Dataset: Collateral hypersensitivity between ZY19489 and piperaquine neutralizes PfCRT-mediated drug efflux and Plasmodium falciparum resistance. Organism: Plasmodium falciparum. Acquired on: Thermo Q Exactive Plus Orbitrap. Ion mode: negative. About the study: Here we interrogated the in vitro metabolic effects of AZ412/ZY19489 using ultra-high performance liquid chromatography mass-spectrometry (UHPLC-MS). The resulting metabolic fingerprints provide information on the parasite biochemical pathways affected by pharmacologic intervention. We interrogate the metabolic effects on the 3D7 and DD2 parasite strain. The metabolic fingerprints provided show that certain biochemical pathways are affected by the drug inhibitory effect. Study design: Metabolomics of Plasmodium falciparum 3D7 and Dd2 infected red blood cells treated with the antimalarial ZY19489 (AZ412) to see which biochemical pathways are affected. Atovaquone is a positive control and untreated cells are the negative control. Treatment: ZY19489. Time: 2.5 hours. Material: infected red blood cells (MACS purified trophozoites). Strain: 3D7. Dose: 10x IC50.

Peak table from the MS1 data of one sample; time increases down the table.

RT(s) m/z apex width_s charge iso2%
1258 276.198 1.1e5 5 - -
1258 536.409 1.0e5 21 - -
1258 551.411 8.6e4 9 - -
1258 402.267 8.0e4 11 - -
1258 380.213 6.7e4 4 - -
1258 344.301 6.6e4 4 - -
1259 517.441 4.2e5 9 1 -
1259 610.592 7.6e4 13 - -
1259 527.445 6.9e4 20 - -
1259 537.428 6.7e4 12 - -
1259 465.408 6.1e4 4 - -
1259 267.234 1.4e5 10 - -
1259 409.345 1.2e5 8 - -
1259 736.495 8.5e4 60 - -
1259 510.418 8.3e4 7 - -
1259 561.448 6.3e4 8 - -
1259 503.351 5.8e4 16 - -
1260 324.256 2.0e5 7 - -
1260 458.318 1.8e5 10 - -
1260 263.214 1.8e5 6 - -
1260 712.495 1.5e5 65 - -
1260 441.255 7.8e4 5 - -
1260 310.240 7.8e4 6 - -
1260 438.336 7.5e4 8 - -
1260 447.302 6.1e4 32 - -
1260 745.562 5.9e4 22 - -
1260 431.343 4.4e5 6 1 27
1260 342.266 2.8e5 8 1 -
1260 275.167 2.1e5 6 - -
1260 405.291 2.0e5 8 - -
1260 418.371 1.3e5 6 - -
1260 410.366 8.9e4 5 - -
1260 336.220 6.8e4 5 - -
1260 458.351 6.1e4 5 - -
1260 297.220 5.8e4 5 - -
1260 493.411 5.6e4 17 - -
1261 357.278 4.3e5 8 1 -
1261 482.362 2.4e5 8 1 -
1261 272.167 8.4e4 5 - -
1261 339.303 8.0e4 12 - -
1261 314.271 7.4e4 9 - -
1261 359.249 6.4e4 6 - -
1261 330.209 6.3e4 5 - -
1262 250.146 3.8e5 5 1 -
1262 365.248 1.7e5 8 - -
1262 313.240 1.6e5 8 - -
1262 467.387 1.3e5 11 - -
1262 472.385 1.2e5 9 - -
1262 362.272 1.0e5 7 - -
1262 511.450 6.3e4 36 - -
1262 496.414 6.0e4 8 - -
1262 305.213 1.4e5 9 - -
1262 377.283 1.3e5 14 - -
1262 550.461 7.2e4 11 - -
1262 455.271 6.9e4 7 - -
1262 364.287 6.8e4 11 - -
1262 713.499 6.2e4 64 - -
1262 407.288 5.9e4 5 - -
1263 447.338 3.7e5 7 1 28
1263 389.260 3.5e5 7 1 -
1263 336.256 3.4e5 6 1 -
1263 512.409 8.3e4 22 - -
1263 410.257 7.4e4 5 - -
1263 679.614 6.4e4 2 - -
1263 278.177 5.6e4 25 - -
1263 296.224 6.2e5 5 1 -
1263 388.269 2.4e5 6 - -
1263 271.229 1.5e5 5 - -
1263 613.519 1.4e5 4 - -
1263 458.406 1.2e5 13 - -
1263 369.314 1.2e5 8 - -
1263 861.553 1.1e5 61 - -
1263 367.245 1.1e5 11 - -
1263 417.291 9.8e4 11 - -
1263 492.383 8.6e4 11 - -
1263 403.335 8.6e4 5 - -
1263 430.283 7.3e4 8 - -
1263 637.530 6.3e4 3 - -
1263 284.238 5.9e4 5 - -
1264 389.266 4.6e5 6 - -
1264 344.261 2.9e5 5 - -
1264 379.229 2.8e5 5 - -
1264 319.217 2.3e5 5 - -
1264 323.191 1.7e5 5 - -
1264 567.487 1.5e5 4 - -
1264 333.209 1.3e5 5 - -
1264 330.222 1.1e5 7 - -
1264 321.214 7.5e4 4 - -
1264 429.371 2.7e5 6 1 -
1264 365.244 2.1e5 5 - -
1264 262.182 2.0e5 7 - -
1264 433.358 1.4e5 7 - -
1264 429.291 9.6e4 8 - -
1264 510.393 7.9e4 14 - -
1264 393.255 6.8e4 8 - -
1264 420.303 6.7e4 3 - -
1264 437.281 6.5e4 6 - -
1264 568.472 6.4e4 5 - -
1264 615.516 6.0e4 3 - -
1264 449.353 5.9e4 3 - -
1264 442.367 5.8e4 20 - -
1264 371.249 5.8e4 5 - -
1265 457.403 4.6e5 12 - -
1265 376.264 3.4e5 5 1 35
1265 459.338 2.1e5 6 1 32
1265 492.408 1.9e5 18 - -
1265 457.359 1.4e5 7 1 34
1265 578.493 1.2e5 14 - -
1265 257.213 1.1e5 10 - -
1265 662.587 9.4e4 4 - -
1265 295.229 9.4e4 18 - -
1265 624.535 7.0e4 4 - -
1265 385.228 6.6e4 6 - -
1265 440.315 6.0e4 4 - -
1266 269.213 4.1e5 5 1 -
1266 299.235 3.0e5 5 1 -
1266 499.377 2.5e5 6 1 -
1266 459.233 8.8e4 4 - -
1266 391.335 8.0e4 6 - -
1266 501.667 7.7e4 7 - -
1266 517.367 7.6e4 14 - -
1266 414.316 5.1e5 6 - -
1266 416.314 1.8e5 7 1 -
1266 475.333 1.6e5 6 - -
1266 417.299 1.0e5 8 - -
1267 424.345 2.4e5 6 1 -
1267 461.325 9.9e4 9 - -
1267 297.256 9.1e4 5 - -
1267 525.392 7.1e4 25 - -
1267 552.477 6.6e4 14 - -
1267 412.292 6.3e4 6 - -
1268 343.298 4.3e5 5 1 -
1268 326.271 1.6e5 9 - -
1268 378.339 9.6e4 6 - -
1268 291.198 9.4e4 5 - -
1268 299.214 6.6e4 4 - -
1268 469.439 6.5e4 10 - -
1268 445.330 6.2e4 11 - -
1268 540.403 5.9e4 16 - -
1268 390.291 5.8e4 4 - -
1268 475.320 5.7e4 25 - -
1269 344.282 1.3e5 6 - -
1269 335.191 1.2e5 5 - -
1269 290.214 1.1e5 6 - -
1269 414.336 9.1e4 14 - -
1269 416.304 8.9e4 6 - -
1269 421.286 8.8e4 5 - -
1269 376.272 8.5e4 11 - -
1269 433.322 8.0e4 15 - -
1269 402.288 7.0e4 15 - -
1269 399.361 5.1e5 10 1 -
1269 461.379 1.2e5 8 - -
1269 496.377 8.1e4 16 - -
1269 454.331 6.5e4 10 - -
1270 355.298 6.1e5 9 1 -
1270 465.408 8.2e4 7 - -
1270 406.346 6.1e4 5 - -
1270 386.272 1.0e5 6 - -
1270 422.341 8.7e4 9 - -
1270 354.286 6.2e4 6 - -
1270 372.277 5.7e4 4 - -
1271 330.230 2.0e5 6 - -
1271 341.282 1.2e5 9 - -
1271 464.351 6.7e4 10 - -
1272 465.335 4.5e5 7 1 -
1272 377.259 3.4e5 6 - -
1272 320.201 1.3e5 6 - -
1272 476.365 1.1e5 5 - -
1272 379.257 1.0e5 5 - -
1272 448.309 1.0e5 5 - -
1272 500.409 9.7e4 6 - -
1272 433.217 9.2e4 6 - -
1272 416.359 5.9e4 8 - -
1272 323.235 3.0e5 5 1 -
1272 406.225 1.0e5 5 - -
1272 442.202 1.0e5 4 - -
1272 359.212 8.8e4 5 - -
1272 305.196 8.1e4 5 - -
1273 653.304 2.3e5 5 1 -
1273 457.367 1.8e5 42 - -
1273 261.189 1.1e5 5 - -
1273 281.175 9.3e4 5 - -
1273 428.259 7.3e4 6 - -
1273 271.229 2.6e5 5 1 -
1273 474.398 2.0e5 6 - -
1273 557.481 1.7e5 5 1 -
1273 452.304 1.0e5 8 - -
1273 582.524 6.9e4 22 - -
1273 459.397 5.8e4 6 - -
1273 501.393 5.6e4 8 - -
1274 373.264 5.4e5 7 1 34
1274 404.307 3.4e5 6 - -
1274 509.364 1.6e5 6 1 -
1274 387.325 8.9e4 6 - -
1274 283.231 7.5e4 9 - -
1274 518.404 6.0e4 3 - -
1274 345.258 5.3e5 5 - -
1274 389.266 3.8e5 5 - -
1274 388.269 1.8e5 5 - -
1274 380.282 1.8e5 6 - -
1274 495.381 1.5e5 8 - -
1274 519.401 1.4e5 6 - -
1274 368.330 1.3e5 6 - -
1274 344.261 1.3e5 5 - -
1274 406.304 1.1e5 6 - -
1274 367.218 1.0e5 5 - -
1274 365.244 9.4e4 5 - -
1274 544.270 9.3e4 5 - -
1274 379.229 7.8e4 5 - -
1275 641.550 1.8e5 5 1 -
1275 771.687 1.7e5 6 1 -
1275 424.308 1.1e5 15 - -
1275 487.358 9.5e4 9 - -
1275 471.418 8.8e4 18 - -
1275 610.592 8.6e4 8 - -
1275 333.256 6.5e4 7 - -
1276 425.340 4.3e5 9 1 -
1276 365.283 3.5e5 6 1 -
1276 514.675 7.5e4 8 - -
1276 520.270 7.5e4 6 - -
1276 412.393 7.4e4 10 - -
1276 384.277 1.5e5 6 - -
1277 429.298 4.6e5 6 1 -
1277 430.330 2.2e5 9 1 -
1277 340.251 2.0e5 8 1 -
1277 443.351 1.4e5 13 - -
1277 487.377 8.7e4 38 - -
1277 526.424 7.2e4 29 - -
1277 381.314 6.7e4 36 - -
1277 478.320 6.1e4 10 - -
1277 415.284 5.9e4 5 - -
1277 445.355 1.9e5 14 - -
1277 361.251 1.7e5 6 1 -
1277 405.254 1.7e5 6 - -
1277 472.414 1.2e5 12 1 -
1277 375.280 7.5e4 10 - -
1277 438.335 7.1e4 6 - -
1277 402.268 6.2e4 13 - -
1277 460.333 6.2e4 9 - -
1277 402.287 6.0e4 7 - -
1278 403.308 6.0e5 13 - -
1278 483.346 5.1e5 8 1 -
1278 378.249 4.7e5 5 1 -
1278 334.242 3.3e5 5 1 -
1278 377.253 2.5e5 5 - -
1278 444.346 2.1e5 9 - -
1278 376.271 1.7e5 5 1 -
1278 630.534 1.6e5 5 1 -
1278 420.301 1.4e5 8 - -
1278 403.319 1.3e5 38 - -
1278 401.259 1.2e5 6 - -
1278 463.333 1.1e5 10 - -
1278 333.246 7.6e4 4 - -
1279 485.361 3.2e5 18 1 -
1279 424.356 6.2e4 8 - -
1279 650.141 5.3e5 9 - -
1279 453.335 3.8e5 7 1 -
1279 299.235 2.1e5 6 - -
1279 417.223 8.3e4 5 - -
1279 446.359 6.1e4 12 - -
1279 613.519 5.7e4 2 - -
1279 559.360 5.7e4 4 - -
1280 652.138 1.5e5 9 1 -
1280 375.267 1.0e5 6 - -
1280 466.367 7.7e4 23 - -
1280 530.411 6.6e4 4 - -
1280 584.456 6.5e4 13 - -
1280 696.168 5.9e4 6 - -
1280 391.275 5.4e5 7 1 31
1280 672.191 4.3e5 7 1 -
1280 386.293 4.0e5 6 1 -
1280 972.474 2.9e5 6 1 22
1280 374.235 2.4e5 6 1 -
1280 660.170 2.3e5 8 1 -
1280 404.312 1.1e5 9 - -
1280 630.180 1.1e5 6 - -
1280 411.244 7.8e4 4 - -
1280 431.270 6.6e4 6 - -
1280 474.312 6.3e4 10 - -
1280 438.324 6.0e4 9 - -
1281 355.298 5.6e5 7 1 -
1281 493.330 4.7e5 5 1 -
1281 790.129 4.3e5 9 1 10
1281 644.196 3.4e5 7 1 -
1281 455.314 2.2e5 8 1 -
1281 651.145 2.0e5 9 - -
1281 489.279 1.3e5 5 1 -
1281 702.217 1.2e5 7 - -
1281 510.429 1.1e5 6 - -
1281 570.153 8.9e4 6 - -
1281 668.173 8.8e4 8 - -
1281 471.313 6.8e4 10 - -
1281 470.317 6.7e4 15 - -
1281 554.456 6.5e4 10 - -
1281 677.185 6.5e4 8 - -
1281 428.339 6.3e4 4 - -
1281 812.111 5.7e4 8 - -
1281 433.310 5.5e5 5 1 -
1281 399.361 3.8e5 5 1 -
1281 710.153 2.4e5 8 1 -
1281 477.318 1.7e5 5 - -
1281 615.172 1.3e5 9 - -
1281 469.286 1.3e5 5 - -
1281 476.321 9.1e4 5 - -
1281 432.314 8.9e4 5 - -
1281 729.603 8.4e4 4 - -
1282 471.382 4.7e5 15 - -
1282 447.337 2.4e5 8 1 23
1282 635.174 1.1e5 9 - -
1282 406.262 1.1e5 5 - -
1282 299.224 7.6e4 10 - -
1282 676.181 6.9e4 13 - -
1282 372.313 6.4e4 6 - -
1282 461.341 5.7e4 28 - -
1283 373.309 5.6e4 7 - -
1283 393.314 2.8e5 8 1 -
1283 401.340 2.5e5 9 1 -
1283 870.406 1.1e5 7 1 -
1283 433.330 1.0e5 6 - -
1284 403.298 3.4e5 6 - -
1284 371.329 1.9e5 9 1 -
1284 368.282 1.2e5 19 - -
1284 511.377 1.1e5 9 - -
1284 313.251 6.5e4 5 - -
1284 513.348 5.6e4 12 - -
1284 613.544 3.1e5 7 1 -
1284 474.265 6.8e4 8 - -
1285 269.213 5.2e5 5 1 -
1285 306.209 4.0e5 6 1 -
1285 360.263 1.3e5 8 - -
1285 550.461 9.3e4 6 - -
1285 499.341 6.7e4 36 - -
1286 475.296 7.2e4 67 - -
1286 502.416 5.6e4 8 - -
1286 465.335 4.6e5 6 1 -
1286 407.270 3.7e5 6 1 32
1286 361.259 2.7e5 8 1 25
1286 415.356 2.5e5 8 1 -
1286 316.255 2.0e5 8 - -
1286 351.222 1.3e5 9 - -
1286 467.387 1.1e5 8 - -
1286 417.300 1.0e5 6 - -
1286 361.272 7.9e4 5 - -
1286 421.381 5.6e4 4 - -
1287 431.314 5.7e5 5 1 -
1287 528.476 2.7e5 7 1 -
1287 337.238 1.6e5 8 1 -
1287 457.358 1.5e5 6 1 -
1287 405.272 9.0e4 11 - -
1287 504.432 7.9e4 6 - -
1287 416.304 7.2e4 12 - -
1287 425.304 5.0e5 6 1 -
1287 445.322 3.5e5 9 1 27
1287 403.275 2.9e5 11 - -
1287 771.687 1.5e5 6 1 -
1287 537.393 1.2e5 13 - -
1288 474.398 5.1e5 7 - -
1288 509.364 3.1e5 7 1 -
1288 518.404 1.6e5 6 - -
1288 471.346 1.3e5 20 - -
1288 374.256 9.8e4 6 - -
1288 429.354 8.2e4 6 - -
1288 471.336 6.6e4 6 - -
1288 468.363 6.5e4 8 - -
1288 433.358 5.5e5 7 1 30
1288 407.330 4.9e5 6 1 -
1288 404.307 4.0e5 5 - -
1288 337.207 3.8e5 5 1 -
1288 519.401 3.4e5 6 1 -
1288 495.380 2.6e5 7 1 -
1288 395.366 2.1e5 7 1 -
1288 406.304 1.4e5 5 - -
1288 449.353 1.0e5 12 - -
1288 306.245 9.2e4 5 - -
1288 502.388 6.7e4 6 - -
1288 827.760 6.0e4 4 - -
1288 364.299 5.8e4 4 - -
1288 460.377 5.8e4 5 - -
1289 397.382 1.3e5 8 1 -
1289 634.581 1.1e5 5 1 -
1289 539.445 7.4e4 11 - -
1290 526.461 6.1e5 9 1 -
1290 792.723 1.2e5 5 1 -
1290 424.345 4.6e5 7 1 -
1290 573.375 5.8e4 4 - -
1291 416.313 2.6e5 6 - -
1291 378.339 2.1e5 6 1 -
1291 378.249 1.7e5 5 - -
1291 579.476 1.5e5 16 - -
1291 412.320 1.2e5 5 - -
1291 466.392 1.1e5 6 1 -
1291 651.571 5.6e4 3 - -
1291 307.196 5.5e5 5 1 -
1291 373.264 3.8e5 8 1 33
1291 441.335 2.6e5 11 1 -
1291 495.346 2.4e5 7 1 -
1291 334.242 2.2e5 6 - -
1291 465.306 2.0e5 12 1 -
1291 304.229 1.6e5 5 - -
1291 377.253 9.7e4 5 - -
